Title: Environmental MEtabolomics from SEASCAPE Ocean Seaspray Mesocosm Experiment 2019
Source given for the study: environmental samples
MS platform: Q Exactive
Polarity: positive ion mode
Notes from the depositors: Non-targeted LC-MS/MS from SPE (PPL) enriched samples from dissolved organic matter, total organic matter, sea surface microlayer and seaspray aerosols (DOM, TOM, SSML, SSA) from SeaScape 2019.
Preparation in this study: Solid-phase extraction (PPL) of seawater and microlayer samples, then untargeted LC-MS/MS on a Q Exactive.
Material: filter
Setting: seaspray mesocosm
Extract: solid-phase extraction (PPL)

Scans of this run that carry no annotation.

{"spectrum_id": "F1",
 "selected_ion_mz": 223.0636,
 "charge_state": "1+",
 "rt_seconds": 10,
 "mzs": [61.029, 111.912, 113.917, 117.071, 129.069, 132.866, 135.079, 145.064, 147.885, 177.089, 195.114, 205.120, 217.066],
 "intensities": [56, 56, 58, 56, 59, 59, 66, 54, 60, 100, 57, 65, 65]}

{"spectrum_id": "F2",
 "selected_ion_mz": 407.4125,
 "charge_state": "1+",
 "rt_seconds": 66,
 "mzs": [57.943, 64.054, 74.974, 91.916, 111.071, 117.087, 140.972, 145.083, 186.222, 317.233, 319.171],
 "intensities": [5, 6, 6, 5, 6, 6, 6, 7, 100, 6, 6]}

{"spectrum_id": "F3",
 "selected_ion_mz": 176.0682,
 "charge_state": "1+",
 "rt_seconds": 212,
 "mzs": [54.965, 148.112, 161.044, 176.070],
 "intensities": [1, 2, 3, 100]}

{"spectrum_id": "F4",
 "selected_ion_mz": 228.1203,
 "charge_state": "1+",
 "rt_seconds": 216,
 "mzs": [57.990, 83.085, 100.112, 101.115, 136.960, 151.867, 182.117, 185.079, 197.824, 210.112, 210.168, 213.930, 228.120],
 "intensities": [1, 2, 16, 13, 1, 1, 9, 1, 1, 1, 9, 1, 100]}

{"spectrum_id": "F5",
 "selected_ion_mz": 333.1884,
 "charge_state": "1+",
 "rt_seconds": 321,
 "mzs": [315.178, 333.187],
 "intensities": [100, 61]}

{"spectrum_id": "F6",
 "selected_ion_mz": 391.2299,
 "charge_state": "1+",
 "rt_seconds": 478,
 "mzs": [373.220, 374.223, 391.230],
 "intensities": [100, 15, 45]}

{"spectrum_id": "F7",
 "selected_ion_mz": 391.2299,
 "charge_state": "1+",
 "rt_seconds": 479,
 "mzs": [373.220, 374.223, 391.230],
 "intensities": [100, 16, 44]}

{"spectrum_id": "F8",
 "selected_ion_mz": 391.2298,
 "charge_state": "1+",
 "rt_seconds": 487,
 "mzs": [373.219, 374.223, 391.230],
 "intensities": [100, 17, 43]}

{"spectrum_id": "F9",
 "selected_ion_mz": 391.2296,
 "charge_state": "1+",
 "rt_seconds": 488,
 "mzs": [373.219, 374.223, 391.230],
 "intensities": [100, 16, 42]}

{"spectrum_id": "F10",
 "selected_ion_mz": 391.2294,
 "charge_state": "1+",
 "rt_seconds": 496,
 "mzs": [373.219, 374.222, 391.230],
 "intensities": [100, 17, 43]}

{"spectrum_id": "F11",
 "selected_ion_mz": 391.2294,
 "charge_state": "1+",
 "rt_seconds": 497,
 "mzs": [373.219, 374.223, 391.230],
 "intensities": [100, 17, 43]}

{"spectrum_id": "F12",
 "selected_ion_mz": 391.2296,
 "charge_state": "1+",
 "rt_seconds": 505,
 "mzs": [373.219, 374.222, 391.230],
 "intensities": [100, 16, 43]}

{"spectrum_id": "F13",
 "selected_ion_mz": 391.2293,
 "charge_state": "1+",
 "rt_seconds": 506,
 "mzs": [373.219, 374.222, 391.230],
 "intensities": [100, 15, 43]}

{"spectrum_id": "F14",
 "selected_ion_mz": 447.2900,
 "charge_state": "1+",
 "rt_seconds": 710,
 "mzs": [138.957, 447.292],
 "intensities": [1, 100]}

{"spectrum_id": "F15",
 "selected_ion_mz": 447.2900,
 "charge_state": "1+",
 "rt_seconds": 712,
 "mzs": [138.958, 447.292],
 "intensities": [1, 100]}

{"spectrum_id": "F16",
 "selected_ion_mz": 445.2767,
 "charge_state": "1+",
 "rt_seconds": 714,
 "mzs": [445.276],
 "intensities": [100]}

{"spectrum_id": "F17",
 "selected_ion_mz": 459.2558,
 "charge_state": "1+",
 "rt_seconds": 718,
 "mzs": [387.235, 388.239, 459.257],
 "intensities": [100, 10, 45]}

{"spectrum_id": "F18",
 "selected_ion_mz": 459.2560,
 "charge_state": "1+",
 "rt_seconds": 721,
 "mzs": [387.235, 388.239, 459.257],
 "intensities": [100, 13, 46]}

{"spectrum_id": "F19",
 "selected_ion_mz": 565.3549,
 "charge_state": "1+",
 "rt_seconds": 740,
 "mzs": [547.345, 548.348, 565.355],
 "intensities": [68, 17, 100]}

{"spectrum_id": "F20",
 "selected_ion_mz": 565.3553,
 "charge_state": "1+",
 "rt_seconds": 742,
 "mzs": [547.344, 548.348, 565.355],
 "intensities": [66, 17, 100]}

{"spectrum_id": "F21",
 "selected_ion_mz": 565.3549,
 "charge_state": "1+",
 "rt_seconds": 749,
 "mzs": [547.345, 548.348, 565.355],
 "intensities": [69, 15, 100]}

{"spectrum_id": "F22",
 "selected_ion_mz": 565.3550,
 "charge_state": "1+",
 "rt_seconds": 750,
 "mzs": [547.344, 548.348, 565.355],
 "intensities": [68, 17, 100]}

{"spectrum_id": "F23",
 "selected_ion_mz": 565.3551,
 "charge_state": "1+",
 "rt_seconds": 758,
 "mzs": [547.345, 548.348, 565.355],
 "intensities": [69, 14, 100]}

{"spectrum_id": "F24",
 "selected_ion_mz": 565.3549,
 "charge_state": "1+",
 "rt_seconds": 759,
 "mzs": [547.345, 548.348, 565.355],
 "intensities": [69, 14, 100]}

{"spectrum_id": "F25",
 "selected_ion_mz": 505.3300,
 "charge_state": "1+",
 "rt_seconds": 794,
 "mzs": [504.322, 505.335],
 "intensities": [30, 100]}

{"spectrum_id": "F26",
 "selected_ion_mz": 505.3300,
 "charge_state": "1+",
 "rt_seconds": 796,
 "mzs": [504.322, 505.334],
 "intensities": [33, 100]}

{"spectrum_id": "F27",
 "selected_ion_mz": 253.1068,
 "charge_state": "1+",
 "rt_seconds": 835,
 "mzs": [210.076, 211.079, 211.106, 238.098],
 "intensities": [27, 100, 5, 5]}

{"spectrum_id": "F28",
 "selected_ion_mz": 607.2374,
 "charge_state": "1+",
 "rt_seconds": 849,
 "mzs": [129.052, 133.028, 149.023, 150.027, 189.055, 190.058, 193.049, 194.053, 227.052, 228.056, 233.081, 255.086, 256.090, 281.102, 295.117, 296.121, 325.125, 341.065, 342.069, 359.075, 385.091, 386.096, 403.173, 429.117, 473.144, 491.153, 607.235],
 "intensities": [6, 6, 100, 9, 51, 7, 92, 12, 52, 4, 12, 44, 7, 9, 88, 17, 16, 21, 4, 6, 17, 5, 12, 11, 5, 8, 6]}

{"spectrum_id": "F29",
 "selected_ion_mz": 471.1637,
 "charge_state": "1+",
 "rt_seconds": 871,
 "mzs": [69.070, 149.023, 150.027, 193.049, 199.075, 217.086, 261.112, 341.066, 342.069, 359.076, 385.092],
 "intensities": [6, 100, 7, 28, 5, 28, 8, 29, 5, 4, 5]}

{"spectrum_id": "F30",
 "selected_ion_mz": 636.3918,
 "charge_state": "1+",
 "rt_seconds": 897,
 "mzs": [430.277, 431.260, 432.263, 604.365, 605.370, 636.393],
 "intensities": [100, 50, 5, 23, 5, 21]}

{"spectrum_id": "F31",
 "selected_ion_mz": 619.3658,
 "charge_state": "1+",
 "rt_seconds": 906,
 "mzs": [155.030, 213.074, 230.073, 271.151, 313.158, 329.192, 371.202, 387.232, 389.210, 429.245, 445.273, 487.285, 503.322, 561.360, 562.362, 619.365],
 "intensities": [1, 3, 1, 1, 1, 2, 4, 2, 1, 3, 1, 2, 4, 25, 3, 100]}

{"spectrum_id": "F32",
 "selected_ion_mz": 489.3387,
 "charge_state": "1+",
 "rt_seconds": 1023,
 "mzs": [446.280, 489.339],
 "intensities": [1, 100]}

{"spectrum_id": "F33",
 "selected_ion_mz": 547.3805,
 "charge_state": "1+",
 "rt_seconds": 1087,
 "mzs": [489.338, 490.343, 504.322, 543.207, 547.385],
 "intensities": [5, 1, 1, 1, 100]}

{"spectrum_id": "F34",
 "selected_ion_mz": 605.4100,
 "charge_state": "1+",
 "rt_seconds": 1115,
 "mzs": [562.364, 563.366, 605.413],
 "intensities": [1, 5, 100]}

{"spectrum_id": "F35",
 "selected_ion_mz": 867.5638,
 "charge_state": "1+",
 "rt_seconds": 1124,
 "mzs": [371.241, 385.218, 443.259, 795.542, 796.545, 867.564],
 "intensities": [6, 7, 5, 100, 50, 94]}

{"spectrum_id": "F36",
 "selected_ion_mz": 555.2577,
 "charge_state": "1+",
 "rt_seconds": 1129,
 "mzs": [69.070, 149.023, 150.026, 167.034, 199.075, 217.086, 218.089, 235.096, 253.107, 254.110, 383.112, 384.116, 401.123],
 "intensities": [15, 100, 11, 8, 11, 53, 11, 13, 33, 6, 11, 4, 8]}

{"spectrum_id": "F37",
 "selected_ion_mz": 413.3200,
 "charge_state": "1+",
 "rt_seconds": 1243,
 "mzs": [327.078, 328.081, 329.083, 367.281, 371.130],
 "intensities": [5, 48, 100, 13, 8]}

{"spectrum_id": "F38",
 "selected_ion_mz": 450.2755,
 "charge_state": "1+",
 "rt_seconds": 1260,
 "mzs": [70.965, 71.085, 119.886, 120.116, 121.100, 173.822, 186.124, 197.983, 239.130, 254.117, 265.062, 267.124, 270.148, 279.125, 280.132, 281.141, 283.819, 294.149, 297.350, 307.337, 326.809, 335.140, 336.160, 364.190, 405.218, 432.249],
 "intensities": [5, 9, 5, 8, 5, 4, 5, 4, 18, 8, 43, 12, 5, 100, 24, 21, 5, 69, 5, 5, 5, 59, 5, 42, 27, 8]}

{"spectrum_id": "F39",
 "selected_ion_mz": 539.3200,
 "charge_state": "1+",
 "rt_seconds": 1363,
 "mzs": [71.085, 91.000, 91.918, 93.000, 95.957, 103.006, 133.125, 300.146, 327.078, 328.081, 329.084, 397.156, 398.159, 399.162, 468.237, 469.242, 539.320],
 "intensities": [14, 5, 5, 5, 5, 6, 6, 6, 33, 100, 83, 10, 71, 80, 11, 52, 9]}

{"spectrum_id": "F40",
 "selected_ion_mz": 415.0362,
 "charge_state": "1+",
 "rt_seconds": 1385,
 "mzs": [91.057, 114.073, 119.084, 171.013, 326.964, 344.975, 367.990, 415.035],
 "intensities": [61, 9, 4, 20, 6, 100, 6, 4]}

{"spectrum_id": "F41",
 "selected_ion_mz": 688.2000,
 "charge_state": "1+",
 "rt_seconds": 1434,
 "mzs": [91.057, 92.056, 93.054, 149.044, 151.041, 167.055, 168.055, 169.052, 225.042, 226.043, 227.039, 239.095, 240.094, 241.092, 270.975, 287.006, 299.061, 300.060, 301.058, 344.995, 357.066, 359.027, 360.028, 361.026, 362.026, 363.024, 420.990, 422.991],
 "intensities": [90, 11, 19, 20, 13, 43, 14, 19, 26, 15, 30, 34, 14, 30, 11, 17, 13, 13, 31, 14, 12, 23, 36, 100, 41, 46, 15, 12]}

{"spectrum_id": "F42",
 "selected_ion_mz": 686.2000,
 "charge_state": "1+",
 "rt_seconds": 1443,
 "mzs": [91.057, 93.054, 114.073, 149.045, 167.055, 168.056, 169.052, 221.084, 225.043, 226.043, 227.022, 227.041, 239.095, 240.095, 241.093, 285.009, 286.010, 287.011, 299.061, 300.060, 301.060, 303.020, 355.070, 357.068, 359.028, 360.028, 361.026, 420.993],
 "intensities": [100, 8, 12, 19, 54, 10, 12, 9, 39, 15, 9, 13, 49, 13, 15, 17, 9, 9, 29, 10, 18, 10, 9, 12, 83, 48, 92, 14]}

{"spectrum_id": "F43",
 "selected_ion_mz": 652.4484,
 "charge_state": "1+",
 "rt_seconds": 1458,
 "mzs": [71.085, 321.126, 327.078, 397.156, 398.160, 467.234, 468.237, 537.312, 538.315],
 "intensities": [5, 4, 21, 65, 9, 100, 16, 64, 12]}

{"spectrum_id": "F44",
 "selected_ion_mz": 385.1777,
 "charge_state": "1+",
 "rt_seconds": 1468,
 "mzs": [87.082, 101.032, 145.113, 155.855, 174.945, 186.074, 198.921, 199.054, 243.926, 255.115, 293.321, 314.260, 354.077, 385.178],
 "intensities": [6, 7, 7, 7, 6, 6, 7, 6, 7, 7, 7, 8, 7, 100]}

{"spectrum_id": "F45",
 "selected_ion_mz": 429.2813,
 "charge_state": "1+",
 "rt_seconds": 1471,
 "mzs": [91.057, 167.054, 180.133, 205.185, 318.970, 359.022, 387.233, 400.760, 420.313, 429.278],
 "intensities": [3, 4, 3, 4, 3, 4, 12, 3, 3, 100]}

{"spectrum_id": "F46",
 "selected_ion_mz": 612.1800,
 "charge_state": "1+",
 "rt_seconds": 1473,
 "mzs": [91.057, 114.073, 149.044, 167.055, 169.051, 225.043, 239.094, 240.095, 241.092, 268.976, 270.975, 285.008, 286.009, 287.009, 288.986, 299.061, 300.061, 301.058, 303.020, 305.016, 344.976, 346.974, 355.069, 356.072, 357.066, 418.995, 419.997, 420.992],
 "intensities": [100, 22, 16, 41, 16, 10, 52, 20, 32, 22, 13, 45, 20, 31, 10, 51, 28, 45, 25, 17, 11, 13, 27, 15, 40, 11, 12, 31]}

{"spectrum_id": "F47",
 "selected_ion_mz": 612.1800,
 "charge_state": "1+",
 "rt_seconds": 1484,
 "mzs": [91.057, 92.056, 93.054, 114.073, 149.044, 167.055, 168.056, 221.082, 223.080, 239.095, 240.096, 241.092, 268.977, 270.975, 285.009, 286.010, 287.010, 288.987, 299.062, 300.062, 301.059, 303.019, 305.017, 346.973, 355.070, 356.070, 357.068, 420.991],
 "intensities": [100, 8, 10, 26, 18, 40, 9, 11, 8, 53, 17, 35, 10, 18, 55, 24, 35, 9, 50, 24, 50, 24, 16, 13, 26, 10, 44, 29]}

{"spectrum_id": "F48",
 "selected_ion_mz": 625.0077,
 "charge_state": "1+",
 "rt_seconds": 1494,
 "mzs": [153.000, 164.082, 243.001, 244.998, 352.946, 354.945, 394.993, 396.992, 463.124, 465.124, 500.988, 529.018],
 "intensities": [18, 8, 19, 15, 7, 5, 20, 21, 12, 16, 28, 100]}
